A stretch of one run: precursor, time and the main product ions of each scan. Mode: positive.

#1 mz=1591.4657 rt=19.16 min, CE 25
79.0547	18
81.0703	100
93.0703	44
95.0858	81
105.0701	17
107.0857	40
109.1013	62
119.0856	24
121.1012	54
123.1168	38
133.1010	18
135.1167	36
137.1323	18
147.1166	21
149.1323	45
159.1167	13
161.1322	22
163.1478	26
175.1478	15
177.1634	20
189.1635	18
203.1791	14

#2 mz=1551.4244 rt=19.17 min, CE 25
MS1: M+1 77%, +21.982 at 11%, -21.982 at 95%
79.0547	15
81.0703	100
83.0858	12
93.0702	27
95.0857	86
105.0700	15
107.0856	36
109.1012	58
119.0855	20
121.1010	51
123.1167	37
133.1010	15
135.1166	36
137.1319	17
147.1165	18
149.1322	44
161.1319	21
163.1475	25
175.1479	12
177.1633	15
189.1637	14
203.1788	14

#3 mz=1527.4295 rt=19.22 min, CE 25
79.0547	16
81.0703	100
83.0859	14
93.0702	27
95.0858	84
105.0700	15
107.0857	37
109.1013	65
119.0855	20
121.1012	52
123.1168	41
133.1010	15
135.1166	38
137.1323	19
147.1165	20
149.1322	50
161.1322	21
163.1478	29
175.1478	14
177.1634	16
189.1634	16
203.1790	13

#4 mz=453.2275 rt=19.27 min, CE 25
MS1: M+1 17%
102.1279	100
301.2231	2
435.3323	3

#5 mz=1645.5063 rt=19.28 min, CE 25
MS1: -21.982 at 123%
79.0548	15
81.0703	100
91.0544	12
93.0701	28
95.0858	81
97.1013	12
105.0699	15
107.0856	36
109.1012	59
119.0855	22
121.1011	53
123.1168	35
133.1010	20
135.1166	37
137.1322	16
147.1166	20
149.1322	45
161.1321	18
163.1478	26
175.1475	12
177.1630	15
189.1632	17

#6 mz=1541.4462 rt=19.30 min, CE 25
81.0703	100
83.0858	13
93.0702	26
95.0858	78
105.0702	13
107.0857	32
109.1013	61
119.0855	18
121.1012	45
123.1168	42
133.1011	14
135.1165	35
137.1322	19
147.1168	14
149.1322	49
161.1322	22
163.1479	27
175.1476	13
177.1637	15
189.1633	17
191.1792	12
203.1787	13

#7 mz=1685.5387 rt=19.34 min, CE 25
79.0547	19
81.0703	100
93.0702	31
95.0858	81
105.0701	19
107.0857	39
109.1013	60
119.0855	23
121.1012	53
123.1168	35
133.1010	18
135.1167	37
137.1323	15
147.1166	20
149.1323	46
159.1165	13
161.1322	22
163.1478	25
175.1478	16
177.1636	16
189.1634	17
203.1792	14

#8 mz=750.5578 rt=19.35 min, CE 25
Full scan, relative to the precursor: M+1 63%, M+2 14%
88.1124	100
102.1282	2

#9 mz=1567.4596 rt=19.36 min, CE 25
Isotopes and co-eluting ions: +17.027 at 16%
79.0547	15
81.0703	100
93.0702	28
95.0858	71
105.0700	15
107.0857	34
109.1013	56
119.0856	20
121.1011	51
123.1168	26
133.1010	14
135.1166	29
137.1324	13
147.1165	15
149.1323	43
159.1168	12
161.1323	20
163.1477	20
175.1480	11
189.1636	17
203.1791	12
217.1950	10

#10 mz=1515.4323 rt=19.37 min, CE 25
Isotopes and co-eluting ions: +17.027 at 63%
79.0546	9
81.0703	100
93.0700	24
95.0858	80
105.0696	11
107.0856	33
109.1012	59
119.0853	17
121.1010	42
123.1171	37
133.1010	13
135.1162	36
137.1325	15
147.1163	18
149.1324	43
161.1324	19
163.1477	21
177.1635	14
189.1639	13
203.1787	9
217.1947	9
647.4996	9

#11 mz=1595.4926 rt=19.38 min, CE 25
79.0547	17
81.0703	100
83.0859	13
93.0702	28
95.0858	81
105.0701	15
107.0857	35
109.1013	63
119.0855	19
121.1012	51
123.1168	38
133.1010	15
135.1166	37
137.1322	18
147.1165	19
149.1322	48
161.1322	22
163.1478	28
175.1478	14
177.1634	16
189.1634	17
203.1791	12

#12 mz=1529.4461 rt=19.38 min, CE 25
79.0547	16
81.0703	100
83.0859	14
93.0702	26
95.0858	85
105.0701	15
107.0857	35
109.1013	66
119.0855	20
121.1012	50
123.1168	40
133.1010	15
135.1166	37
137.1323	19
147.1165	19
149.1322	47
161.1322	22
163.1477	28
175.1478	14
177.1634	17
189.1634	15
203.1791	14

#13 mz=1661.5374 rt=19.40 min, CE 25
79.0547	17
81.0703	100
83.0859	14
93.0701	27
95.0858	80
105.0700	17
107.0856	40
109.1012	62
119.0855	22
121.1011	51
123.1167	41
133.1010	17
135.1166	41
137.1322	17
147.1165	21
149.1322	47
161.1321	22
163.1477	28
175.1477	15
177.1633	16
189.1634	19
203.1790	14

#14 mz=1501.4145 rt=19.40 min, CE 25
79.0547	16
81.0704	100
83.0860	14
93.0702	24
95.0858	85
97.1015	15
105.0700	14
107.0858	34
109.1013	66
119.0856	18
121.1012	50
123.1168	42
133.1011	14
135.1166	35
137.1322	19
147.1165	20
149.1323	46
161.1322	24
163.1478	27
175.1480	13
177.1638	15
189.1634	17

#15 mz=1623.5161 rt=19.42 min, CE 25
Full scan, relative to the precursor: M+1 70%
79.0547	20
81.0704	100
83.0862	12
91.0544	13
93.0702	29
95.0859	74
105.0702	13
107.0856	34
109.1014	69
119.0856	18
121.1010	43
123.1168	38
135.1167	39
147.1168	18
149.1326	43
159.1167	13
161.1321	22
163.1482	24
177.1630	17
191.1794	13
203.1794	16
301.2216	21

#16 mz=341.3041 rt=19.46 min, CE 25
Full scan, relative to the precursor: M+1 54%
81.0702	13
83.0860	11
85.1014	12
88.9840	5
95.0857	18
97.1014	14
109.1013	10
111.1169	6
123.1166	9
135.1163	5
137.1329	4
149.1317	3
175.1468	4
217.8645	4
245.2257	6
254.2314	4
281.2489	6
285.2776	5
299.2583	17
341.3049	100

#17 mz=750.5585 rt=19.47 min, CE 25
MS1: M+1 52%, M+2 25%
88.1124	100
102.1275	2

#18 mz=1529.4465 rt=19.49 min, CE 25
79.0547	15
81.0703	100
83.0860	16
93.0703	27
95.0858	76
105.0699	13
107.0856	32
109.1013	63
119.0855	18
121.1011	48
123.1168	41
133.1011	14
135.1166	35
137.1322	20
147.1165	17
149.1322	46
161.1321	20
163.1478	26
175.1475	13
177.1633	14
189.1633	15
203.1790	13

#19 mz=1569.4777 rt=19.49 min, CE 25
79.0547	16
81.0703	100
83.0859	13
93.0702	26
95.0858	82
105.0700	14
107.0857	35
109.1013	66
119.0855	19
121.1012	49
123.1168	38
133.1010	15
135.1166	35
137.1322	19
147.1165	18
149.1322	47
161.1322	20
163.1478	26
175.1478	14
177.1635	15
189.1635	16
203.1792	13

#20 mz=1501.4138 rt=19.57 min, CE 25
79.0547	15
81.0703	100
93.0701	20
95.0856	80
97.1018	12
105.0699	15
107.0856	32
109.1012	71
111.1169	12
119.0852	18
121.1011	47
123.1168	38
133.1012	17
135.1166	27
147.1164	24
149.1322	38
161.1323	15
163.1480	32
177.1629	14
189.1647	14
274.9695	25
1168.6859	11

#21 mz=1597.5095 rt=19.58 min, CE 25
79.0547	16
81.0703	100
83.0859	13
93.0702	28
95.0858	84
105.0701	15
107.0857	37
109.1013	65
119.0856	20
121.1012	48
123.1168	40
133.1011	15
135.1166	36
137.1323	18
147.1166	18
149.1322	48
161.1322	22
163.1478	27
175.1478	14
177.1634	17
189.1635	16
203.1790	13

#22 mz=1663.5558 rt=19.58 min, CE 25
79.0547	17
81.0703	100
83.0860	14
93.0702	28
95.0858	83
105.0701	16
107.0857	37
109.1013	64
119.0856	22
121.1012	50
123.1168	40
133.1011	16
135.1167	38
137.1323	17
147.1166	19
149.1323	48
161.1322	23
163.1478	28
175.1478	16
177.1635	16
189.1635	16
203.1793	14

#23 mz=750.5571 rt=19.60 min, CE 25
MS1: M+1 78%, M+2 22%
88.1125	100
102.1280	3
301.2312	3

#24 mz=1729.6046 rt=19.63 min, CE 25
79.0547	14
81.0703	100
93.0702	28
95.0858	80
105.0701	14
107.0857	38
109.1013	60
119.0855	18
121.1011	45
123.1168	36
133.1011	14
135.1166	37
137.1320	16
147.1167	20
149.1323	47
161.1321	21
163.1478	26
175.1477	16
177.1633	16
189.1636	18
191.1792	11
203.1795	13

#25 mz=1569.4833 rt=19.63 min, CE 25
79.0548	13
81.0703	100
83.0859	13
93.0702	26
95.0858	86
105.0701	14
107.0856	35
109.1013	56
119.0855	17
121.1010	52
123.1168	34
133.1009	12
135.1169	32
137.1324	15
147.1167	16
149.1323	49
161.1319	19
163.1473	26
177.1633	14
189.1635	14
203.1784	12
226.7559	13

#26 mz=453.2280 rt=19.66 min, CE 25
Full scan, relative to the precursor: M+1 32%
95.0854	2
102.1280	100
301.2342	3
435.3309	4

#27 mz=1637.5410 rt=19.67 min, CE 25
79.0546	19
81.0703	100
83.0859	15
93.0702	27
95.0858	86
105.0699	13
107.0856	41
109.1014	65
119.0855	18
121.1011	54
123.1167	39
133.1011	13
135.1166	36
137.1320	18
147.1164	17
149.1322	45
161.1322	25
163.1479	28
175.1476	16
177.1635	15
189.1630	15
203.1790	13

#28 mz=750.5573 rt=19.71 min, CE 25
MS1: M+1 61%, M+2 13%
88.1125	100
102.1275	2
301.2263	2

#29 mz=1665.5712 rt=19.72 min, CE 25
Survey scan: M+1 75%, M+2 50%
79.0547	17
81.0704	100
93.0702	28
95.0858	82
105.0702	16
107.0857	40
109.1013	64
119.0857	21
121.1012	54
123.1167	39
133.1008	17
135.1166	38
137.1323	19
147.1165	21
149.1323	50
159.1170	12
161.1320	23
163.1478	26
175.1482	13
177.1633	16
189.1634	19
203.1791	15

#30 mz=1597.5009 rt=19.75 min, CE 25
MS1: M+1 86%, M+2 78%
79.0544	18
81.0704	100
93.0700	31
95.0858	90
97.1013	18
107.0856	46
109.1013	74
119.0852	26
121.1013	58
123.1168	51
133.1006	12
135.1162	28
137.1322	16
147.1167	27
149.1321	48
161.1318	25
163.1474	41
175.1479	18
177.1632	14
189.1632	21
203.1777	14
301.2399	27

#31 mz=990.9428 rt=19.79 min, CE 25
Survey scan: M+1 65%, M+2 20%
88.1125	5
102.1279	100
103.1314	3

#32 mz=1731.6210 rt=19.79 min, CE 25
79.0547	15
81.0703	100
83.0858	14
91.0546	13
93.0701	31
95.0858	81
105.0699	18
107.0856	38
109.1013	66
119.0857	16
121.1011	54
123.1166	44
135.1165	38
137.1320	18
147.1167	22
149.1322	47
161.1324	20
163.1480	34
175.1474	14
177.1632	22
189.1631	20
191.1790	15

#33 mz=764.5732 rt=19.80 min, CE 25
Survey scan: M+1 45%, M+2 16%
102.1280	100
623.5028	26

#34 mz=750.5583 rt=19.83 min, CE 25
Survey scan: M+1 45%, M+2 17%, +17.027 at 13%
88.1125	100

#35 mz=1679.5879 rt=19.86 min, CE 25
79.0547	18
81.0703	100
83.0860	13
93.0701	25
95.0858	80
97.1015	13
105.0701	18
107.0857	32
109.1013	65
119.0855	21
121.1011	53
123.1169	33
133.1010	14
135.1166	39
137.1324	19
147.1165	16
149.1323	48
161.1324	23
163.1478	30
175.1478	14
177.1635	16
189.1633	18

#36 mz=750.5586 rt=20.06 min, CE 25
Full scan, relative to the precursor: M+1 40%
88.1124	100

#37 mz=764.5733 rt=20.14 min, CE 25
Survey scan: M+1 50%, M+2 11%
102.1279	100
623.5023	27

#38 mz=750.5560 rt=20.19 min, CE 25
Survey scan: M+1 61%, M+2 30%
88.1124	100
102.1275	3
301.2264	4

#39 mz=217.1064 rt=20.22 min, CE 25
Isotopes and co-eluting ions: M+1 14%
80.9483	2
83.0495	7
83.0858	2
85.0651	3
89.0600	10
101.0600	9
111.0440	40
121.1008	3
129.0544	16
133.1010	3
143.0696	2
147.1162	3
155.0698	90
161.1319	3
173.0804	99
199.0954	12
217.1059	100

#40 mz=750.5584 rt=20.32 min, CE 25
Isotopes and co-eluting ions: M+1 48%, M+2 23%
88.1125	100

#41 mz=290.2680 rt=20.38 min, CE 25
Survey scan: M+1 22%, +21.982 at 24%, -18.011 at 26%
86.0596	1
122.0810	3
228.2288	2
242.2473	12
272.2574	1
290.2677	100

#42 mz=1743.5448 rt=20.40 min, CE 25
97.9706	3
98.0817	3
109.1007	2
301.2183	9
575.4967	3
577.5189	4
578.5200	3
579.5311	8
580.5316	5
581.5440	2
597.4826	6
598.4872	4
599.4980	3
601.5135	7
602.5178	5
606.5544	2
626.5207	3
881.7551	100
881.9553	4
882.7585	99
883.7693	59
884.7736	50

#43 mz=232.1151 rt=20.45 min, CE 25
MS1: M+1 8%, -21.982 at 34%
144.9925	1
232.1149	100

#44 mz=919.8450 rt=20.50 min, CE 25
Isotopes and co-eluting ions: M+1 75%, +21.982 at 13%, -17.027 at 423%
88.1126	100
144.9788	17
229.7431	18
337.6596	21
429.1175	17

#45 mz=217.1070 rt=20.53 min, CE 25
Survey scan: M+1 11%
80.9483	16
83.0492	3
83.0858	2
85.0650	2
89.0600	5
90.9770	5
95.0854	1
101.0597	4
111.0442	28
127.0754	1
129.0544	12
133.1011	2
135.1170	2
143.0697	3
147.1167	2
155.0699	60
159.1157	2
161.1318	2
173.0805	65
199.0960	7
199.1475	2
217.1054	100

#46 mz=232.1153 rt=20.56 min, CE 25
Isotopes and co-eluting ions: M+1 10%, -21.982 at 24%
232.0625	3
232.1149	100
232.1701	2

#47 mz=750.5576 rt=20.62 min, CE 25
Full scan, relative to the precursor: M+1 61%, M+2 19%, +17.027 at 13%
88.1124	100
102.1281	3
148.1782	2
184.0733	4
236.2264	2
301.2333	4
352.9938	2
411.2981	2

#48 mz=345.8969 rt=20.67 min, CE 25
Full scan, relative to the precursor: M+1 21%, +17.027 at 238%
90.9770	100
158.9645	4
236.2875	4
277.9101	10
301.2123	11

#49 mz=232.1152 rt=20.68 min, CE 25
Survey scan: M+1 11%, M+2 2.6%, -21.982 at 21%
232.0601	2
232.1151	100
232.1700	2

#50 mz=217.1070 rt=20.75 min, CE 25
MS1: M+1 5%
80.9483	9
83.0492	3
83.0859	2
89.0599	5
90.9769	4
101.0598	4
111.0441	21
127.0757	1
129.0546	10
133.0150	1
133.1009	2
135.1171	1
143.0704	1
143.8410	1
144.9086	1
147.1156	1
155.0699	45
161.1322	2
173.0806	48
189.1636	1
199.0962	6
217.1053	100

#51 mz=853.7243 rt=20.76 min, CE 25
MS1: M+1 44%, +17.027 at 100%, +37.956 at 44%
77.9739	2
94.8561	3
139.9901	2
184.0737	8
216.9301	2
228.9236	4
228.9453	3
296.2978	2
398.8454	2
551.5042	5
573.4822	5
575.5052	7
579.5306	4
580.5404	8
590.2634	3
597.4834	14
767.9637	2
853.7255	100

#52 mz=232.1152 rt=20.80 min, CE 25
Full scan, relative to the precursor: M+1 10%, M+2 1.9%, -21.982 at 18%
232.0601	2
232.1149	100
232.1701	2

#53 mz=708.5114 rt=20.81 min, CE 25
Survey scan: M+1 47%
75.8744	6
184.0719	9
300.8958	9
301.2096	18
495.2658	97
551.3275	90
607.3900	100
629.0368	6
663.4512	81

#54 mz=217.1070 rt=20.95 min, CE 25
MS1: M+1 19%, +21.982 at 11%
80.9484	9
83.0496	3
89.0599	6
90.9768	3
101.0598	6
110.9352	2
111.0441	24
127.0750	2
129.0544	9
133.1011	2
143.0693	2
147.1164	2
155.0699	50
173.0806	57
199.0957	7
217.1053	100

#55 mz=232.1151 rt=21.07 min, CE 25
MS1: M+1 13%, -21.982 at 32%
173.0801	1
232.1151	100

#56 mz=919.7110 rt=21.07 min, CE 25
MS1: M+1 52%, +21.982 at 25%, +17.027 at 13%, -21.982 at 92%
111.0156	42
121.9046	44
144.8967	46
184.0736	49
197.2223	41
230.0427	46
306.8857	38
452.9231	42
637.4803	100
639.4974	71

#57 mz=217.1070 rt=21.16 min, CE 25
80.9480	7
83.0494	6
83.0856	3
89.0238	2
89.0599	8
101.0596	6
111.0440	31
129.0541	15
133.1010	5
147.1178	3
155.0700	61
173.0805	68
199.0957	5
199.1476	2
217.1055	100

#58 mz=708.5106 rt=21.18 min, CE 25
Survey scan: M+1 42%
184.0728	14
301.2354	12
495.2649	100
551.3284	97
607.3895	90
663.4541	62

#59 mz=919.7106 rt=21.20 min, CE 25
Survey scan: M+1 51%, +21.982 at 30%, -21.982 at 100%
78.9783	27
80.9721	32
95.0861	60
109.1012	33
184.0733	100
219.8719	31
228.1721	71
238.0903	33
301.2278	65
314.2833	36
618.5153	39
637.4761	63
644.8245	29
726.1770	37
783.7541	34

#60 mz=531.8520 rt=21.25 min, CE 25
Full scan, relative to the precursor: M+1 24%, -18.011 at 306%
75.9451	64
197.2279	62
239.1011	76
301.2137	100
350.3499	76

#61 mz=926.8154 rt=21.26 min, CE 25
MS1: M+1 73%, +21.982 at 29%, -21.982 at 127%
81.0701	56
83.0855	53
184.0732	100
229.7590	70
303.1428	53
599.5012	68
605.5527	64
629.5632	58

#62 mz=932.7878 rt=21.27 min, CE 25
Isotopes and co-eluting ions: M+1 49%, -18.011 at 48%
85.8980	23
95.0840	27
179.8855	30
184.0719	49
278.7325	29
293.2111	100
301.2305	87
341.3022	41
370.2710	31
457.7849	27
627.5347	53
652.4648	38

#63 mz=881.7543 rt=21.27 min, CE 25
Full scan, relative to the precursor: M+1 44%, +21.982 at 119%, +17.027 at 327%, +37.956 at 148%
97.9701	3
184.0730	13
185.9193	2
275.7348	2
301.2289	7
375.0762	2
406.6977	2
412.0775	2
577.5133	4
599.4944	7
625.5153	3
881.7560	100

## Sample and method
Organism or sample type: Mus musculus
Mass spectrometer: Thermo Q Exactive Plus Orbitrap
Treatment: 24 h fasting then N-acetylcysteine
Time: 3 h NAC
Material: liver
Genotype: wild type
Method: positive mode, reversed phase C18
This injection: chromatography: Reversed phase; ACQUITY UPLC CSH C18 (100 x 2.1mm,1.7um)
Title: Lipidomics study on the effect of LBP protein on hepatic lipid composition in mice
